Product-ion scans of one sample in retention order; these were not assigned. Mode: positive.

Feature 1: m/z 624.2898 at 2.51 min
big peaks [above 20% of base peak]: [124.0398 173.0972 235.1494 251.1451 263.1440 265.1591 281.1555 293.1542 294.1581 311.1649]
mid-size peaks [5-20%]: [221.1334 223.1491 247.1489 264.1471 275.1436 283.1705 353.1769 416.1846]

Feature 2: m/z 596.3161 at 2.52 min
big peaks [above 20% of base peak]: [175.1131 225.1284 231.1397 253.1239 254.1264 283.1696 293.1544 311.1646 501.2455]
mid-size peaks [5-20%]: [211.1130 223.1136 245.1530 265.1596 271.1341 327.1600 367.1893 385.2003 441.2252]

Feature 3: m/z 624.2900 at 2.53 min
big peaks [above 20% of base peak]: [124.0399 235.1488 251.1435 263.1438 265.1591 293.1546 294.1585 311.1648]
mid-size peaks [5-20%]: [173.0975 221.1332 223.1490 247.1486 264.1466 281.1547 283.1694 353.1736 381.2068 416.1852]

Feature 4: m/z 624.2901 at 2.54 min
big peaks [above 20% of base peak]: [124.0396 235.1485 263.1438 265.1592 293.1546 294.1584 311.1645]
mid-size peaks [5-20%]: [173.0979 221.1336 223.1493 247.1476 251.1446 264.1464 281.1541 283.1688 353.1746 381.2050 416.1845]

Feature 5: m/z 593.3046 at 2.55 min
big peaks [above 20% of base peak]: [175.1119 223.1112 225.1276 231.1384 253.1231 283.1703 293.1530 311.1633]
mid-size peaks [5-20%]: [133.0657 173.0950 183.1186 211.1124 245.1538 265.1592 271.1332 327.1578 441.2253 501.2471]

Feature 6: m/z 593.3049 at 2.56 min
big peaks [above 20% of base peak]: [175.1122 225.1276 253.1225 265.1607 283.1684 293.1555 311.1642]
mid-size peaks [5-20%]: [211.1140 223.1146 245.1541 263.1432 271.1319 313.1471 327.1581 329.1764 367.1902 381.2031 501.2465]

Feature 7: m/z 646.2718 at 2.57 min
big peaks [above 20% of base peak]: [146.0223 263.1463 293.1544 463.2052 586.2383 587.2462]
mid-size peaks [5-20%]: [221.1292 235.1549 253.1590 265.1568 281.1529 311.1646 381.2046 441.2190 464.2109 523.2314 525.2431 644.2636]

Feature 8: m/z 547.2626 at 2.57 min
big peaks [above 20% of base peak]: [263.1442 265.1585 283.1692 293.1553 311.1662 353.1754]
mid-size peaks [5-20%]: [173.0983 223.1107 223.1499 235.1455 247.1466 251.1514 264.1429 275.1396 294.1572 323.1648 354.1767 367.1871]

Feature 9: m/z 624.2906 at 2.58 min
big peaks [above 20% of base peak]: [124.0399 235.1492 263.1443 265.1591 293.1543 294.1574 311.1646]
mid-size peaks [5-20%]: [173.0969 221.1325 223.1492 247.1493 251.1435 264.1481 281.1536 283.1693 353.1728 381.2047 416.1843]

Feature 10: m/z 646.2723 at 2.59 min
big peaks [above 20% of base peak]: [146.0212 263.1437 293.1526 586.2400 587.2371]
mid-size peaks [5-20%]: [124.0408 131.0862 181.1003 221.1396 265.1620 281.1556 311.1657 381.2087 523.2319 524.2339 587.2703 588.2910 644.2617]

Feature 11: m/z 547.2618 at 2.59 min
big peaks [above 20% of base peak]: [251.1457 263.1442 265.1586 293.1537 294.1543 311.1648 353.1756]
mid-size peaks [5-20%]: [221.1356 223.1111 223.1476 235.1491 247.1489 275.1410 281.1535 283.1703 312.1669 367.1887 413.1974]

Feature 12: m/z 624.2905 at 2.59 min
big peaks [above 20% of base peak]: [124.0400 235.1491 251.1442 263.1439 265.1595 293.1547 294.1580 311.1639 416.1837]
mid-size peaks [5-20%]: [173.0974 221.1340 223.1499 247.1482 264.1473 275.1432 281.1548 353.1753 381.2061]

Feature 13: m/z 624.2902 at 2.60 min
big peaks [above 20% of base peak]: [124.0398 235.1493 251.1436 263.1439 265.1599 293.1544 294.1575 311.1643 416.1855]
mid-size peaks [5-20%]: [173.0967 221.1337 223.1493 247.1487 264.1469 281.1538 283.1700 353.1748 381.2075]

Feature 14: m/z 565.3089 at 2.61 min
big peaks [above 20% of base peak]: [253.1229 293.1538 311.1650]
mid-size peaks [5-20%]: [124.0401 133.0651 175.1124 211.1122 223.1118 225.1278 245.1542 254.1269 263.1438 265.1598 271.1343 279.1732 297.1840 341.1743 353.1745]

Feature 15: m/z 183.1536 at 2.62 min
big peaks [above 20% of base peak]: [72.0792 156.1392 183.1502]
mid-size peaks [5-20%]: [72.0955 85.0629 113.9638 157.1490]
small peaks [below 5%]: [73.0858 123.0787]

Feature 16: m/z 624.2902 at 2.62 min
big peaks [above 20% of base peak]: [124.0398 235.1495 251.1447 263.1438 265.1600 293.1545 294.1575 311.1648 416.1848]
mid-size peaks [5-20%]: [173.0970 221.1334 223.1490 247.1491 264.1469 275.1438 281.1551 283.1708 353.1745]

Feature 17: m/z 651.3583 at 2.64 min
big peaks [above 20% of base peak]: [88.0754 124.0389 175.1109 223.1149 251.1470 253.1241 279.1401 281.1509 309.1474 309.1842 311.1644 341.1713 399.2150]
mid-size peaks [5-20%]: [189.0964 207.1163 209.1343 249.1284 369.1795]

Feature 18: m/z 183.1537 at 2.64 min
big peaks [above 20% of base peak]: [72.0789 156.1388]
mid-size peaks [5-20%]: [159.9662]
small peaks [below 5%]: [131.9752 141.9646 157.1417]

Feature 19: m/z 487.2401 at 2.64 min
big peaks [above 20% of base peak]: [173.0979 181.1020 223.1517 253.1216 263.1431 265.1619 283.1700 284.1772 293.1554 294.1588 311.1644 325.1852 353.1754 367.1900 485.2508]
mid-size peaks [5-20%]: [235.1491 409.3831 427.2095]

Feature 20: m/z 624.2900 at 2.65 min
big peaks [above 20% of base peak]: [124.0401 235.1495 251.1443 263.1440 265.1602 293.1548 294.1581 311.1654 416.1863]
mid-size peaks [5-20%]: [173.0977 221.1331 223.1493 247.1493 264.1470 266.1642 275.1448 281.1544 283.1698]

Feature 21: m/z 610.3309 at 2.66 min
big peaks [above 20% of base peak]: [175.1125 253.1235 283.1700 293.1539 311.1649]
mid-size peaks [5-20%]: [124.0396 133.0652 173.0978 211.1137 223.1118 225.1281 254.1265 265.1608 295.1691 341.1747 343.1891 399.2143 455.2440]

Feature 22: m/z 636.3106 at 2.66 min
big peaks [above 20% of base peak]: [261.1286 263.1437 291.1378 321.1488 351.1601 352.1624 425.1959]
mid-size peaks [5-20%]: [231.1044 233.1338 245.1334 273.1268 279.1359 309.1485 323.1650 335.1641 339.1584 369.1661 426.1970]

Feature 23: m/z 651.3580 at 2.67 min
big peaks [above 20% of base peak]: [88.0738 124.0390 133.0606 223.1192 251.1418 253.1228 263.1391 265.1584 279.1359 281.1562 295.1608 309.1442 341.1735 352.1624 367.1545 429.2264]
mid-size peaks [5-20%]: [248.1226 311.1659]

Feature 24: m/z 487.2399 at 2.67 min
big peaks [above 20% of base peak]: [173.0976 223.1165 251.1450 253.1238 263.1414 265.1601 266.1631 281.1528 283.1697 293.1556 294.1615 311.1653 325.1865 353.1761 409.3792 485.2496]
mid-size peaks [5-20%]: [237.1674 249.1280]

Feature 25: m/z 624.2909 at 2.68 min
big peaks [above 20% of base peak]: [124.0401 235.1496 251.1445 263.1447 265.1602 293.1556 294.1582 311.1654 367.1907 416.1863]
mid-size peaks [5-20%]: [173.0971 221.1335 223.1490 247.1498 264.1477 275.1446 281.1545 283.1703]

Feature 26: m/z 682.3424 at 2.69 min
big peaks [above 20% of base peak]: [88.0744 88.0897 124.0387 173.0998 175.1120 263.1397 293.1553 441.2245 624.2869]
mid-size peaks [5-20%]: [235.1489 253.1532 265.1551 283.1741 294.1238 294.1594 384.1646 564.2610 625.2914]

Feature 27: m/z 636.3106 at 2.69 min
big peaks [above 20% of base peak]: [261.1282 263.1436 291.1401 309.1498 321.1499 351.1593 352.1619 425.1954]
mid-size peaks [5-20%]: [221.1321 231.1068 233.1333 245.1349 249.1294 273.1263 323.1658 335.1660 369.1683 426.1987]

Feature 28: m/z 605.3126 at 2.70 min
big peaks [above 20% of base peak]: [251.1565 263.1436 281.1605 293.1550 311.1644 353.1808 397.2036]
mid-size peaks [5-20%]: [88.0733 173.0958 235.1503 247.1533 265.1605 283.1724 291.1312 309.1494 381.2139 441.2288 603.2607]

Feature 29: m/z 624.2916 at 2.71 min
big peaks [above 20% of base peak]: [124.0404 235.1500 251.1443 263.1453 265.1605 293.1559 294.1583 311.1654 367.1914 416.1866]
mid-size peaks [5-20%]: [173.0975 221.1336 223.1499 247.1498 264.1481 275.1441 281.1550 283.1707]

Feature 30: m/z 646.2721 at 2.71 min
big peaks [above 20% of base peak]: [146.0221 263.1460 293.1547 586.2423 587.2474]
mid-size peaks [5-20%]: [173.0983 223.1522 235.1456 251.1431 264.1458 265.1622 281.1570 294.1636 407.1769 463.2073 464.2122 523.2300 588.2429]

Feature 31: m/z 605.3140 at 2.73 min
big peaks [above 20% of base peak]: [88.0757 251.1425 263.1390 265.1608 279.1363 281.1527 283.1719 293.1546 311.1680 313.1826 353.1718 397.1872]
mid-size peaks [5-20%]: [145.0622 223.1082 237.1655 294.1659 309.1460 381.2140]

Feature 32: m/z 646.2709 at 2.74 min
big peaks [above 20% of base peak]: [146.0227 263.1457 463.2105 586.2397 587.2437]
mid-size peaks [5-20%]: [173.0994 221.1352 235.1509 247.1497 251.1467 264.1473 265.1627 281.1547 293.1547 311.1620 464.2134 523.2278 572.2220]

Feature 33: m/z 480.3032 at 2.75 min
big peaks [above 20% of base peak]: [161.1332 209.1331 227.1454 251.1830 269.1920 279.1756 297.1864 298.1898 315.1959 403.2472 463.2662]
mid-size peaks [5-20%]: [173.0958 211.1476 237.1267 239.1443 241.1979 316.1992 464.2727]

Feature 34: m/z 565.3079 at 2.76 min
big peaks [above 20% of base peak]: [253.1242 293.1549 311.1647 353.1762]
mid-size peaks [5-20%]: [124.0397 211.1126 225.1290 245.1559 254.1278 263.1452 265.1591 269.1907 279.1767 283.1725 294.1584 297.1862 341.1750 487.2335]

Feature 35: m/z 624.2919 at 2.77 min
big peaks [above 20% of base peak]: [124.0404 235.1506 251.1446 263.1453 265.1606 293.1559 294.1585 311.1657 367.1912 416.1865]
mid-size peaks [5-20%]: [173.0978 221.1348 223.1503 247.1501 264.1489 275.1443 281.1555 283.1705]

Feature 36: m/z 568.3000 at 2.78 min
big peaks [above 20% of base peak]: [124.0399 251.1816 269.1923 279.1756 297.1866 298.1898 420.2184]
mid-size peaks [5-20%]: [106.0293 209.1345 211.1131 237.1280 239.1459 253.1229 254.1283 270.1988 280.1769 315.1954 509.2151]

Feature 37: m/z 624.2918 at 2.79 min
big peaks [above 20% of base peak]: [124.0405 235.1501 251.1451 263.1455 265.1609 293.1559 294.1589 311.1664 367.1913 416.1861]
mid-size peaks [5-20%]: [173.0979 221.1339 223.1498 247.1502 264.1479 275.1444 281.1546 283.1705]

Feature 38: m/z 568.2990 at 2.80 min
big peaks [above 20% of base peak]: [106.0294 124.0396 251.1811 269.1910 279.1752 297.1866 420.2181]
mid-size peaks [5-20%]: [173.0986 209.1342 223.1124 239.1440 253.1252 270.1942 280.1803 298.1904 315.1960 401.2156 509.2128]

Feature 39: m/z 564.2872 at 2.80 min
big peaks [above 20% of base peak]: [253.1244 263.1443 265.1600 293.1551 311.1664 353.1769 487.2293]
mid-size peaks [5-20%]: [235.1486 247.1506 251.1454 266.1613 283.1707 294.1574 312.1717 354.1782 367.1912 413.1913 427.2110]

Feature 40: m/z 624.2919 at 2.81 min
big peaks [above 20% of base peak]: [124.0405 235.1503 251.1447 263.1453 265.1607 293.1559 294.1585 311.1660 367.1914 416.1864]
mid-size peaks [5-20%]: [173.0976 221.1346 223.1499 247.1502 264.1484 275.1439 281.1553 283.1711]

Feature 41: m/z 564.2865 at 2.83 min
big peaks [above 20% of base peak]: [263.1442 265.1600 283.1700 293.1554 311.1654 353.1763 427.2131 487.2301]
mid-size peaks [5-20%]: [173.0968 223.1503 235.1500 251.1465 253.1250 275.1415 294.1577 354.1767 367.1911 413.1966]

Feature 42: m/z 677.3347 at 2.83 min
big peaks [above 20% of base peak]: [78.0319 88.0741 124.0412 175.0768 175.1149 247.1470 249.1624 265.1608 267.1324 277.1596 616.2661 617.2616 675.2927]
mid-size peaks [5-20%]: [104.0374 111.0772 278.1629 279.1395 369.1729]

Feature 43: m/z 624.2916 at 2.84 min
big peaks [above 20% of base peak]: [124.0404 235.1500 251.1446 263.1452 265.1606 293.1559 294.1589 311.1664 416.1868]
mid-size peaks [5-20%]: [173.0976 221.1345 223.1497 247.1508 264.1485 275.1440 281.1550 283.1704 367.1918]

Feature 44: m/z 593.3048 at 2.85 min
big peaks [above 20% of base peak]: [173.0979 175.1128 211.1121 223.1125 225.1292 239.1473 247.1490 251.1442 253.1228 253.1570 265.1602 279.1407 280.1439 281.1526 283.1700 293.1569 309.1493 311.1664]

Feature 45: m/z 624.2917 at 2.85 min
big peaks [above 20% of base peak]: [124.0406 235.1506 251.1450 263.1454 265.1609 293.1562 294.1593 311.1659 416.1863]
mid-size peaks [5-20%]: [173.0975 221.1346 223.1504 247.1502 264.1483 275.1446 281.1555 283.1715 367.1920]

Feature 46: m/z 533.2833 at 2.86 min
big peaks [above 20% of base peak]: [175.1133 225.1314 231.1410 253.1239 265.1584 283.1697 293.1537 311.1659 399.2196]
mid-size peaks [5-20%]: [173.0947 195.1148 223.1146 253.1598 254.1302 271.1359 312.1740 329.1781 385.2030]

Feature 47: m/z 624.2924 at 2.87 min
big peaks [above 20% of base peak]: [124.0406 235.1502 251.1450 263.1454 265.1613 293.1562 294.1588 311.1662 416.1872]
mid-size peaks [5-20%]: [173.0979 221.1342 223.1499 247.1502 264.1481 275.1443 281.1549 283.1711 367.1915]

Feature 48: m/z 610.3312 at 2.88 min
big peaks [above 20% of base peak]: [175.1138 223.1131 231.1399 253.1239 283.1714 293.1542 311.1655 515.2630]
mid-size peaks [5-20%]: [173.0975 211.1141 225.1288 254.1283 265.1599 271.1349 341.1756 399.2168 455.2423 459.2381]

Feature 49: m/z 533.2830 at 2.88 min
big peaks [above 20% of base peak]: [175.1132 223.1134 231.1384 253.1239 271.1360 283.1726 311.1662 399.2198]
mid-size peaks [5-20%]: [133.0647 173.0978 211.1140 225.1284 254.1266 293.1552 312.1679 341.1729 455.2379 515.2640]

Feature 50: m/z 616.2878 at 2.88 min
big peaks [above 20% of base peak]: [495.2370 555.2565 556.2603]
mid-size peaks [5-20%]: [496.2389 557.2611 616.2791]
small peaks [below 5%]: [421.1988 481.2214 555.3334]

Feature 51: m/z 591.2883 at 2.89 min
big peaks [above 20% of base peak]: [173.0991 221.1345 223.1147 251.1447 253.1260 253.1597 263.1462 265.1581 267.1377 279.1403 281.1563 283.1715 293.1556 309.1499 310.1516 311.1641 327.1582 367.1926]

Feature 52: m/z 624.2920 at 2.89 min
big peaks [above 20% of base peak]: [124.0406 235.1504 251.1451 263.1455 265.1611 293.1564 294.1588 311.1657 367.1920 416.1872]
mid-size peaks [5-20%]: [173.0980 221.1344 223.1503 247.1502 264.1488 275.1449 281.1557 283.1706]

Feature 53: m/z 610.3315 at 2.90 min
big peaks [above 20% of base peak]: [175.1137 223.1140 231.1404 253.1251 283.1713 293.1553 311.1659 515.2654]
mid-size peaks [5-20%]: [173.0979 211.1140 225.1296 254.1284 265.1599 271.1349 341.1762 399.2173 455.2437 533.2767]

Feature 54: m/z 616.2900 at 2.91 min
big peaks [above 20% of base peak]: [495.2364 555.2578 556.2597]
mid-size peaks [5-20%]: [496.2389 557.2628]
small peaks [below 5%]: [333.1459 421.2004 497.2397]

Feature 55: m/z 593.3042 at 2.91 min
big peaks [above 20% of base peak]: [173.0963 195.1179 223.1149 251.1455 253.1240 253.1627 263.1443 265.1615 279.1404 280.1459 281.1529 283.1721 293.1551 309.1510 310.1533 311.1647 327.1598 341.1767]

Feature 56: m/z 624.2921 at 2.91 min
big peaks [above 20% of base peak]: [124.0407 235.1507 251.1455 263.1457 265.1615 293.1563 294.1592 311.1664 416.1877]
mid-size peaks [5-20%]: [173.0979 221.1349 223.1504 247.1507 264.1489 275.1451 281.1558 283.1717 367.1918]

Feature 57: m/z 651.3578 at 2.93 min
big peaks [above 20% of base peak]: [124.0400 173.0974 174.0965 219.1237 235.1492 247.1484 263.1433 265.1609 277.1604 281.1562 291.1372 293.1541 295.1699 307.1743 337.1794 351.1606 478.2164 649.2682]

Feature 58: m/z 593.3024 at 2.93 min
big peaks [above 20% of base peak]: [173.0991 223.1123 225.1276 239.1466 251.1445 253.1252 253.1606 263.1433 265.1593 279.1405 280.1456 281.1547 283.1720 293.1541 309.1492 311.1651 312.1706 327.1605]

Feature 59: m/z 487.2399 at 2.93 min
big peaks [above 20% of base peak]: [173.0952 223.1116 223.1521 235.1497 251.1435 263.1424 265.1599 281.1557 283.1716 293.1560 294.1619 295.1712 311.1678 312.1710 313.1863 325.1850 353.1755 487.2345]

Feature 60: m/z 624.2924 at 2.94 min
big peaks [above 20% of base peak]: [124.0406 235.1505 251.1455 263.1459 265.1615 293.1567 294.1597 311.1667 367.1928 416.1877]
mid-size peaks [5-20%]: [173.0981 221.1348 223.1505 247.1512 264.1490 275.1449 281.1563 283.1714]

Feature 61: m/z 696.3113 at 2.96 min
big peaks [above 20% of base peak]: [102.0920 124.0411 219.1191 233.1361 261.1294 263.1457 291.1402 293.1546 309.1529 321.1541 351.1625 352.1642 369.1768 474.1904 548.2294 636.2866 696.3055]
mid-size peaks [5-20%]: [231.1097]

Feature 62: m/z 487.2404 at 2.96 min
big peaks [above 20% of base peak]: [173.0983 223.1188 247.1490 251.1423 255.1766 263.1441 265.1592 275.1432 283.1714 293.1559 295.1715 311.1674 313.1790 325.1789 353.1773]
mid-size peaks [5-20%]: [223.1490 266.1641 413.1960]

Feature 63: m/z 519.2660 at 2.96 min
big peaks [above 20% of base peak]: [175.1130 223.1140 225.1303 253.1243 283.1692 293.1537 297.1841 311.1683 399.2160 431.2435 459.2380]
mid-size peaks [5-20%]: [181.0932 265.1609 271.1423 279.1775 329.1748 371.1893 501.2496]

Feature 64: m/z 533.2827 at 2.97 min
big peaks [above 20% of base peak]: [175.1133 223.1130 225.1298 245.1562 253.1245 283.1716 311.1667]
mid-size peaks [5-20%]: [211.1135 231.1408 254.1270 265.1592 271.1355 293.1571 329.1781 385.2016 399.2170 455.2464 515.2660]

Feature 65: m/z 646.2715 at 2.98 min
big peaks [above 20% of base peak]: [586.2438 646.2634]
mid-size peaks [5-20%]: [146.0216 263.1445 293.1572 463.2097 587.2415]
small peaks [below 5%]: [124.0397 173.0984 221.1349 235.1507 247.1528 265.1603 275.1422 311.1671 438.1694 523.2314 588.2463]

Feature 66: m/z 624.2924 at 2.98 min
big peaks [above 20% of base peak]: [124.0410 235.1510 251.1457 263.1462 265.1614 293.1568 294.1600 311.1671 367.1925 416.1876]
mid-size peaks [5-20%]: [173.0983 221.1347 223.1506 247.1503 264.1488 275.1451 281.1559 283.1717]

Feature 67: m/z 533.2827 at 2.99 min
big peaks [above 20% of base peak]: [175.1136 223.1136 231.1403 245.1553 253.1247 283.1717 293.1570 311.1662]
mid-size peaks [5-20%]: [211.1131 225.1296 254.1296 265.1605 271.1352 312.1698 327.1632 329.1773 455.2462 515.2654]

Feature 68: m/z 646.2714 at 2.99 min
big peaks [above 20% of base peak]: [586.2483 646.2645]
mid-size peaks [5-20%]: [146.0229 263.1465 293.1577 587.2482]
small peaks [below 5%]: [124.0401 221.1381 223.1549 235.1496 265.1622 311.1666 351.1633 407.1796 463.2110 464.2133 523.2308 588.2508]

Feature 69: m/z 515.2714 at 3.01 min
big peaks [above 20% of base peak]: [173.0972 175.1132 223.1510 231.1393 245.1551 251.1462 263.1465 265.1619 283.1708 293.1576 294.1635 311.1685 325.1800 367.1911 381.2135 515.2678]
mid-size peaks [5-20%]: [281.1529 312.1752]

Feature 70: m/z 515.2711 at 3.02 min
big peaks [above 20% of base peak]: [173.0966 175.1127 179.1099 231.1410 233.1319 245.1569 263.1473 264.1435 265.1621 283.1632 293.1533 294.1599 311.1691 312.1711 367.1899 381.2116 455.2393]
mid-size peaks [5-20%]: [251.1427]

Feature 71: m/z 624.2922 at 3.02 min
big peaks [above 20% of base peak]: [124.0409 235.1510 251.1457 263.1460 265.1615 293.1568 294.1596 311.1669 367.1922 416.1878]
mid-size peaks [5-20%]: [173.0982 221.1349 223.1504 247.1510 264.1497 275.1447 281.1561 283.1720]

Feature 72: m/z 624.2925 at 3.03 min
big peaks [above 20% of base peak]: [124.0410 235.1511 263.1466 265.1619 293.1573 294.1598 311.1668 367.1930 416.1876]
mid-size peaks [5-20%]: [173.0983 221.1349 223.1507 247.1509 251.1459 264.1496 275.1452 281.1562 624.2833]

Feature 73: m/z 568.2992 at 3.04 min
big peaks [above 20% of base peak]: [124.0401 251.1816 269.1931 279.1770 297.1872]
mid-size peaks [5-20%]: [106.0289 107.0482 135.1161 171.1188 173.1367 189.1284 209.1342 241.1590 252.1861 270.1951 280.1827 298.1881 420.2198]

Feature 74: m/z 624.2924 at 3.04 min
big peaks [above 20% of base peak]: [124.0407 235.1507 251.1457 263.1460 265.1612 293.1569 294.1594 311.1665 367.1926 416.1876]
mid-size peaks [5-20%]: [173.0981 221.1352 223.1503 247.1508 264.1484 275.1448 281.1558 283.1721]

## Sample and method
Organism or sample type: Euphorbia myrsinites
Mass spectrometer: Maxis II q-TOF
Study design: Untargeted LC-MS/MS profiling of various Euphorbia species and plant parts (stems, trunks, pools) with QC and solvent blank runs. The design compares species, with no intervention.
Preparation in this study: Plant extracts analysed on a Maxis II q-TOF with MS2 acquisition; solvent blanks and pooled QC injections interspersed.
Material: stem
Study: Various plant parts
